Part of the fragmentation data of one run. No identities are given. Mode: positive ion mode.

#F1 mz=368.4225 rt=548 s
strong (50-100%):
368.4258
medium (10-50%):
253.1279,251.1922,195.1818,185.0817,127.1118
weak (0-10%):
366.3795,287.2346,193.0539,184.1734

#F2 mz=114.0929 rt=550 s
strong (50-100%):
114.0931
medium (10-50%):
95.0616

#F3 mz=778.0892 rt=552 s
strong (50-100%):
778.0842,693.9885
medium (10-50%):
776.5491,736.0438,694.9925,663.4514,561.9662,542.9754,541.9915,429.9552,411.3869,383.1399,371.0975,315.9386,183.1031
weak (0-10%):
695.0358,521.9559,507.3345,375.2588,351.1890,317.9465,269.2558,260.1163,194.0964,165.0884,139.1151,99.0804,93.0712

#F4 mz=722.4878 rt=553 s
strong (50-100%):
664.4557,663.4548,607.3860,551.3272,495.2638
medium (10-50%):
608.3912,552.3337,496.2740,440.2064,439.2060,383.1381,327.0787,281.2442,251.0519
weak (0-10%):
719.5490,664.4011,609.3966,497.2704,476.4191,441.2009,411.3656,399.3833,385.1464,384.1482,361.2416,307.1112,303.2317,252.0589

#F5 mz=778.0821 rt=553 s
strong (50-100%):
693.9913
medium (10-50%):
778.0860,776.5127,736.0418,695.9956,694.9948,664.4588,663.4600,409.9615,175.1353
weak (0-10%):
775.5790,693.9244,618.4728,607.3898,579.9969,561.9861,389.9386,317.9357,297.2411,245.9283,243.9538,233.1750,223.0718,193.1254,167.0939,145.0847,125.0783,118.0912

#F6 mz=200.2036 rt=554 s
strong (50-100%):
200.2007
medium (10-50%):
141.0934
weak (0-10%):
153.1324

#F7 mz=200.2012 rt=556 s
strong (50-100%):
200.2011
medium (10-50%):
88.0746

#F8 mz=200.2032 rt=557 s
strong (50-100%):
200.2026
medium (10-50%):
178.0050,115.0757,88.0762
weak (0-10%):
156.9869

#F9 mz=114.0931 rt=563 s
strong (50-100%):
114.0925
medium (10-50%):
97.0615

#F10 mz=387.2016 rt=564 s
strong (50-100%):
173.1048,115.0381
medium (10-50%):
312.2001

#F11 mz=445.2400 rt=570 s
strong (50-100%):
445.2439
medium (10-50%):
443.3429,315.1110,311.2352,285.2239,249.1472,247.1440,225.1481,191.1184,167.0688,153.0694
weak (0-10%):
443.2655,431.0842,231.1949,214.1673,96.0525

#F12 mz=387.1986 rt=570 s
strong (50-100%):
387.1988
medium (10-50%):
385.2727,385.1323,311.1935,273.0757,148.1239,111.0829
weak (0-10%):
361.8130,337.2932,331.6821

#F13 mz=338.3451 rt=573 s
strong (50-100%):
338.3446
medium (10-50%):
322.8559,322.2388,321.3289,321.0768,303.2998,293.2122,285.1750,195.1341,191.1847,161.1394,121.1070
weak (0-10%):
322.1988,277.1488,271.1039

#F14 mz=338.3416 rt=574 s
strong (50-100%):
336.3323,322.0124,303.3187,277.1522,263.2025,149.0878
medium (10-50%):
266.3065,253.3117

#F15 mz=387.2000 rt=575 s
strong (50-100%):
387.2040
medium (10-50%):
385.2518,385.1733,351.2719,339.3539,338.3461,296.2350,237.1843,234.1385,226.0466,223.0966,197.0826,183.0682
weak (0-10%):
385.2186,283.1480,217.0036,163.7982

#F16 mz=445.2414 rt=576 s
strong (50-100%):
445.2409
medium (10-50%):
443.3282,415.0268,400.2386,360.0375,347.2292,342.0202,276.1216,261.8965,247.1772,183.2107,181.1140,177.0927
weak (0-10%):
267.1575

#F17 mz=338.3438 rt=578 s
strong (50-100%):
338.3449
medium (10-50%):
322.3215,321.3197,309.2281,303.3035,254.2452,205.1364,171.1391,165.0934,142.1348,123.1188
weak (0-10%):
299.3190,250.1956,172.1164,95.0484

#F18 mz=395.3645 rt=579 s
strong (50-100%):
379.2939,377.3143,364.9742,299.2712,266.9929,255.2150,219.1787,203.1324,195.1220,161.1239,157.1030,145.1041,138.1405,81.0701
medium (10-50%):
302.0114,275.2632,267.1166

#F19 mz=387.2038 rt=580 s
strong (50-100%):
387.1986
medium (10-50%):
385.2507,371.2546,369.1934,341.1844,264.2071,169.0827,137.0585

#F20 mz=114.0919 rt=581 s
strong (50-100%):
114.0919
medium (10-50%):
113.0963
weak (0-10%):
114.1332

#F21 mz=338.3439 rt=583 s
strong (50-100%):
338.3445
medium (10-50%):
321.3178,319.2542,282.2738,242.1624,237.2237,195.1019,125.0846,109.0958
weak (0-10%):
336.1881,303.3120,283.0189,254.1319,113.1383

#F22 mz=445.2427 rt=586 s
strong (50-100%):
445.2438
medium (10-50%):
443.3281,443.2853,429.1136,411.2617,373.3007,326.1233,288.0714,183.1993,181.0827,154.0502,137.0992,109.0996
weak (0-10%):
443.2192,430.2958,430.0902,341.1937,275.1622,183.1062,178.8464,82.9910

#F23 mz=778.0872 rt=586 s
strong (50-100%):
778.0788,693.9919
medium (10-50%):
775.5695,736.0455,694.9943,317.9370,117.0916
weak (0-10%):
737.0605,595.0071,561.9587,521.9799,469.9840,457.2697,412.3655,409.9430,381.9552,363.2481,358.9408,297.9403,295.9362,293.2148,284.2578,283.2609,265.1500,261.1702,247.1920,223.9369,87.0464

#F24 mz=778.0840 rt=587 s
strong (50-100%):
693.9969
medium (10-50%):
778.0888,736.0342,694.9981,429.9553
weak (0-10%):
737.0449,707.4673,562.3496,561.9738,449.9551,448.9900,439.9921,434.2352,430.9528,409.9426,399.2361,381.0984,369.0103,357.9359,317.9348,315.9481,301.0241,297.1837,277.2245,257.9509,254.9660,244.1764,233.1737

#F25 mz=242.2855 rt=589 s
strong (50-100%):
242.2869
medium (10-50%):
242.2505,242.1372

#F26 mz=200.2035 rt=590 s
strong (50-100%):
200.2009
medium (10-50%):
157.1275

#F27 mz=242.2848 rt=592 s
strong (50-100%):
242.2868
medium (10-50%):
185.0811
weak (0-10%):
183.1010

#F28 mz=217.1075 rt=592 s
strong (50-100%):
217.1019
medium (10-50%):
216.1462

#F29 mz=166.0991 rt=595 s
strong (50-100%):
166.1023
medium (10-50%):
124.0908
weak (0-10%):
149.1127,123.0924

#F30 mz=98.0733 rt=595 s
strong (50-100%):
97.0798
medium (10-50%):
98.0770

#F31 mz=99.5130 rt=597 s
strong (50-100%):
97.0108,88.0052
medium (10-50%):
98.0079,84.9486

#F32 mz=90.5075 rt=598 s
strong (50-100%):
88.0054
medium (10-50%):
90.5090,88.5014,87.0065
weak (0-10%):
79.0012

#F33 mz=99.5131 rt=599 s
strong (50-100%):
97.0078,90.9501,87.0079
medium (10-50%):
81.9377

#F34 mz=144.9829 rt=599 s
strong (50-100%):
144.9845,121.9674
medium (10-50%):
131.9665,127.9788,117.9826
weak (0-10%):
135.9720,129.9713,123.9704,122.9663,119.9737,118.9429,103.9553

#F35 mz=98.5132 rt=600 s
strong (50-100%):
87.0051
medium (10-50%):
90.0127

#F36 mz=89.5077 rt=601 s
strong (50-100%):
87.0043
weak (0-10%):
87.5837,87.5015,86.8068,77.9991,76.4884

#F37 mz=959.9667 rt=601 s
strong (50-100%):
959.9667
weak (0-10%):
957.9998,949.7249,921.9797,738.2692,704.6857,702.6645,693.9308,638.7534,616.0823,589.7419,588.7171,565.9699,521.7424,492.7606,382.2452,351.2001,351.1092,326.7819,313.1302,301.9122,289.9326,284.8839,261.1703,250.9148,230.8817,228.9411,188.9160

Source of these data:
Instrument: maXis
Run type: blank
Dataset: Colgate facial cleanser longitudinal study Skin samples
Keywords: Facial cleanser, skin, temporal
